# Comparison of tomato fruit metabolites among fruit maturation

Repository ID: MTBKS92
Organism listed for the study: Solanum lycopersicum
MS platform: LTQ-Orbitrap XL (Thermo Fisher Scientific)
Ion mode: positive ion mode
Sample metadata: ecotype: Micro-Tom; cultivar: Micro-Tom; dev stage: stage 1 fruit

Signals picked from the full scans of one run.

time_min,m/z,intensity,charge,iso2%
20.93,576.389,2.6e5,1,-
20.93,525.286,2.3e5,2,-
20.93,657.789,1.2e5,2,-
20.93,677.783,9.1e4,2,-
20.93,442.180,5.8e4,-,-
20.93,593.388,4.3e4,-,-
20.93,101.833,4.1e4,-,-
20.93,430.331,3.5e4,-,-
20.93,644.293,3.4e4,-,-
20.96,578.405,2.5e5,1,-
20.96,499.123,2.3e5,1,-
20.96,949.261,2.0e5,1,16
20.96,692.313,6.3e4,1,-
20.96,235.176,3.6e4,-,-
20.99,526.294,1.3e5,2,-
20.99,167.013,8.1e4,-,-
20.99,539.301,6.4e4,-,-
20.99,416.352,4.7e4,-,-
20.99,204.123,3.8e4,-,-
20.99,193.143,3.7e4,-,-
21.02,116.839,3.4e4,-,-
21.02,547.299,3.2e4,2,-
21.05,444.751,1.5e5,-,-
21.05,525.778,1.0e5,2,-
21.05,197.081,8.2e4,-,-
21.05,116.728,7.9e4,-,-
21.05,235.184,6.1e4,-,-
21.05,199.191,4.6e4,-,-
21.05,888.495,3.7e4,1,-
21.10,459.756,5.4e4,-,-
21.10,363.725,3.3e4,-,-
21.12,535.795,1.1e5,-,-
21.12,445.253,7.3e4,2,-
21.12,546.291,3.7e4,2,-
21.12,327.512,3.6e4,-,-
21.15,548.306,2.7e5,2,-
21.15,543.296,2.7e5,2,-
21.15,1068.559,2.4e5,1,19
21.15,612.411,1.3e5,1,-
21.15,536.768,6.3e4,2,-
21.15,450.358,5.1e4,-,-
21.15,534.248,4.0e4,-,-
21.15,199.195,3.9e4,-,-
21.18,1032.538,1.2e5,1,-
21.18,209.154,4.3e4,-,-
21.18,567.255,3.4e4,-,-
21.21,388.175,7.1e4,-,-
21.21,610.395,3.2e4,-,-
21.24,248.113,9.9e4,-,-
21.24,161.044,3.6e4,-,-
21.27,857.271,7.2e4,1,-
21.27,130.526,3.5e4,-,-
21.30,550.228,5.9e4,1,-
21.32,102.056,2.5e5,-,-
21.32,549.296,1.3e5,2,-
21.32,624.411,7.8e4,1,-
21.32,254.102,6.8e4,-,-
21.32,968.506,6.6e4,1,-
21.32,1080.559,5.6e4,1,-
21.43,235.176,3.7e4,-,-
21.48,563.294,8.9e4,2,-
21.48,652.405,8.3e4,1,-
21.48,1108.554,3.8e4,1,-
21.50,918.472,5.6e4,-,-
21.50,634.395,4.1e4,-,-
21.52,1094.538,8.2e4,1,27
21.52,482.285,4.9e4,-,-
21.52,556.286,3.9e4,2,-
21.56,327.520,4.7e4,-,-
21.56,578.006,3.5e4,-,-
21.59,918.443,1.3e5,1,-
21.61,918.611,1.1e5,1,23
21.61,918.399,1.0e5,1,-
21.61,918.577,9.9e4,1,-
21.61,486.716,9.8e4,-,-
21.61,919.458,9.6e4,1,-
21.61,481.739,9.5e4,2,-
21.61,918.377,8.3e4,1,-
21.61,327.507,5.7e4,-,-
21.61,919.396,4.9e4,-,-
21.61,919.367,4.3e4,-,-
21.61,502.234,4.2e4,-,-
21.61,919.634,4.1e4,-,-
21.61,1152.680,3.3e4,1,-
21.63,818.412,1.7e5,-,-
21.63,229.627,1.4e5,2,-
21.63,271.081,6.1e4,-,-
21.63,319.489,5.8e4,3,-
21.63,199.199,5.8e4,-,-
21.63,944.502,3.9e4,1,-
21.63,577.885,3.6e4,-,-
21.63,189.735,3.6e4,-,-
21.63,189.728,3.5e4,-,-
21.63,577.904,3.5e4,-,-
21.63,189.742,3.5e4,-,-
21.63,189.721,3.3e4,-,-
21.63,189.749,3.2e4,-,-
21.63,189.707,3.1e4,-,-
21.63,919.665,3.0e4,-,-
21.65,487.166,1.1e5,-,-
21.65,229.878,7.1e4,-,-
21.65,289.092,7.0e4,-,-
21.65,471.735,4.9e4,-,-
21.65,327.515,4.9e4,-,-
21.65,918.711,3.4e4,-,-
21.65,918.186,3.4e4,2,-
21.65,148.600,3.2e4,-,-
21.65,493.744,3.2e4,2,-
21.65,925.002,3.0e4,-,-
21.67,378.730,2.2e5,2,-
21.67,474.233,2.1e5,-,-
21.67,919.250,2.1e5,1,16
21.67,919.008,1.9e5,-,-
21.67,297.704,1.6e5,2,-
21.67,470.747,1.6e5,2,-
21.67,486.212,1.4e5,1,-
21.67,459.756,1.3e5,2,-
21.67,501.733,7.4e4,-,-
21.67,102.391,5.8e4,-,-
21.67,327.525,4.0e4,-,-
21.67,421.186,3.8e4,-,-
21.67,918.870,3.8e4,2,-
21.67,918.831,3.7e4,3,-
21.67,189.753,3.6e4,-,-
21.67,235.175,3.6e4,-,-
21.67,918.156,3.5e4,2,-
21.67,189.757,3.0e4,-,-
21.69,439.196,1.5e5,1,-
21.69,1012.512,5.7e4,1,-
21.69,191.143,5.3e4,-,-
21.69,478.734,4.4e4,-,-
21.69,189.732,4.2e4,-,-
21.69,189.739,3.9e4,-,-
21.69,189.746,3.6e4,-,-
21.69,189.725,3.3e4,-,-
21.71,577.751,4.3e4,-,-
21.71,577.810,3.3e4,-,-
21.71,729.442,3.1e4,-,-
21.73,682.838,1.1e5,2,-
21.73,896.464,1.1e5,1,14
21.73,1364.670,5.6e4,1,-
21.73,475.237,5.2e4,-,-
21.73,891.495,4.1e4,1,-
21.73,691.352,3.3e4,-,-
21.77,452.749,5.6e4,-,-
21.79,448.342,1.7e5,1,-
21.79,1066.543,8.2e4,1,-
21.79,677.282,6.8e4,1,-
21.79,619.208,3.1e4,-,-
21.79,482.787,3.1e4,-,-
21.82,1108.554,3.7e4,1,-
21.84,457.155,3.1e5,1,-
21.84,273.076,1.2e5,1,-
21.84,889.240,1.2e5,1,15
21.84,435.128,7.1e4,-,-
21.84,951.480,5.4e4,1,-
21.84,1123.678,3.6e4,-,-
21.84,158.081,3.1e4,-,-
21.86,498.254,4.3e4,-,-
21.86,536.306,3.1e4,-,-
21.88,235.176,3.1e4,-,-
21.91,670.416,2.8e5,1,11
21.91,548.306,7.3e4,2,-
21.91,508.363,6.3e4,1,-
21.91,482.759,4.6e4,2,-
21.93,1126.564,5.3e4,1,-
21.93,550.228,3.8e4,-,-
22.02,1106.538,1.1e5,1,-
22.02,464.249,4.9e4,-,-
22.02,576.302,3.3e4,-,-
22.05,562.286,1.8e5,2,-
22.05,650.390,1.8e5,1,-
22.05,563.294,1.5e5,2,-
22.05,346.222,3.7e4,-,-
22.05,902.511,3.3e4,-,-
22.08,607.320,1.5e5,2,-
22.11,404.264,3.0e4,-,-
22.14,967.308,3.0e5,1,14
22.14,459.222,4.7e4,1,-
22.17,526.293,7.7e4,2,-
22.17,1138.565,4.6e4,1,-
22.20,578.299,1.3e5,2,-
22.20,1100.585,4.0e4,1,-
22.23,933.266,1.0e5,1,-
22.26,235.185,5.7e4,-,-
22.26,540.947,3.3e4,-,-
22.29,951.480,1.7e5,1,-
22.29,756.453,9.9e4,1,-
22.29,476.737,9.4e4,2,-
22.29,968.507,4.3e4,1,-
22.29,329.689,4.2e4,2,-
22.29,364.233,4.0e4,-,-
22.33,677.282,9.3e4,1,-
22.33,557.763,4.1e4,2,-
22.36,679.297,2.3e5,1,-
22.36,686.265,1.0e5,1,-
22.36,1064.564,6.9e4,1,-
22.36,1082.574,4.9e4,1,-
22.36,898.479,3.9e4,-,-
22.39,541.299,2.9e5,2,-
